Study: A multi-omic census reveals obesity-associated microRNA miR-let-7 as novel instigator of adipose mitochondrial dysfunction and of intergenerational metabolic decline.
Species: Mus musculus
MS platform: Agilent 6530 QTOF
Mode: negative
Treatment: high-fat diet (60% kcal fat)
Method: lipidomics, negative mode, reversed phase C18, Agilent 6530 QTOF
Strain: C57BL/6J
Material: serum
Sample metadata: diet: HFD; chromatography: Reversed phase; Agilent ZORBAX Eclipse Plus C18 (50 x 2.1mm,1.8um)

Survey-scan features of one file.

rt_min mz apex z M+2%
10.03 447.027 1.9e3 - -
10.03 605.010 1.4e3 - -
10.03 499.040 1.4e3 - -
10.03 139.012 1.4e3 - -
10.04 301.012 1.7e3 - -
10.04 282.978 1.3e3 - -
10.04 240.103 1.5e3 - -
10.04 529.019 1.4e3 - -
10.04 581.028 1.2e3 - -
10.05 253.035 1.9e3 - -
10.05 1080.910 1.7e3 1 -
10.06 1020.886 3.0e3 1 -
10.07 101.003 2.2e3 - -
10.08 197.967 1.7e3 - -
10.08 239.005 1.3e3 - -
10.08 390.009 1.3e3 - -
10.08 269.249 1.1e3 - -
10.09 159.081 2.0e3 - -
10.09 197.055 1.9e3 - -
10.09 710.026 1.7e3 - -
10.09 337.232 1.4e3 - -
10.09 483.142 1.2e3 - -
10.10 403.127 1.1e3 - -
10.11 499.034 1.5e3 - -
10.12 321.005 2.8e3 - -
10.12 352.217 1.4e3 - -
10.12 684.977 1.4e3 - -
10.12 233.033 1.3e3 - -
10.12 401.133 1.1e3 - -
10.13 113.074 2.6e3 - -
10.13 217.126 2.6e3 - -
10.13 421.161 1.8e3 - -
10.13 949.003 1.2e3 - -
10.13 325.186 1.1e3 - -
10.13 456.999 3.3e3 - -
10.13 447.032 2.2e3 - -
10.13 277.189 1.7e3 - -
10.13 364.980 1.5e3 - -
10.13 482.154 1.5e3 - -
10.13 657.016 1.1e3 - -
10.14 155.031 1.6e3 - -
10.14 915.010 1.1e3 - -
10.15 359.001 2.5e3 - -
10.15 581.036 1.4e3 - -
10.15 340.127 1.4e3 - -
10.17 489.289 1.5e3 - -
10.17 375.182 1.4e3 - -
10.17 1046.906 1.4e3 - -
10.17 160.063 1.1e3 - -
10.18 367.006 1.6e3 - -
10.18 240.983 1.6e3 - -
10.18 602.983 1.4e3 - -
10.18 469.206 1.2e3 - -
10.18 288.019 2.0e3 - -
10.18 225.022 1.9e3 - -
10.18 383.177 1.6e3 - -
10.19 155.005 2.8e3 - -
10.19 221.002 1.6e3 - -
10.19 269.247 1.1e3 - -
10.20 283.035 3.2e3 - -
10.21 531.005 2.1e3 - -
10.21 233.037 1.2e3 - -
10.22 794.759 1.8e3 - -
10.23 374.998 2.7e3 - -
10.23 794.765 1.7e3 - -
10.23 423.129 1.5e3 - -
10.23 447.027 1.8e3 - -
10.24 192.963 1.3e3 - -
10.25 321.003 2.4e3 - -
10.25 240.983 1.7e3 - -
10.25 520.972 1.6e3 - -
10.25 663.020 1.3e3 - -
10.26 892.828 1.4e3 1 -
10.26 303.003 1.3e3 - -
10.27 101.007 2.4e3 - -
10.27 403.122 1.2e3 - -
10.28 529.017 1.1e3 - -
10.28 282.977 1.4e3 - -
10.28 397.226 1.1e3 - -
10.29 283.033 2.9e3 - -
10.30 367.005 1.4e3 - -
10.30 955.024 1.3e3 - -
10.30 965.994 1.1e3 - -
10.31 101.003 2.1e3 - -
10.31 499.038 1.7e3 - -
10.31 203.031 1.6e3 - -
10.32 179.063 1.6e3 - -
10.32 1079.974 1.2e3 - -
10.33 523.004 1.9e3 - -
10.33 308.005 1.1e3 - -
10.33 155.008 2.7e3 - -
10.33 288.021 1.8e3 - -
10.33 146.975 1.3e3 - -
10.34 340.129 1.3e3 - -
10.34 422.998 1.2e3 - -
10.34 284.271 1.1e3 - -
10.34 269.250 1.1e3 - -
10.35 159.080 2.2e3 - -
10.35 478.993 1.5e3 - -
10.36 181.072 1.5e3 - -
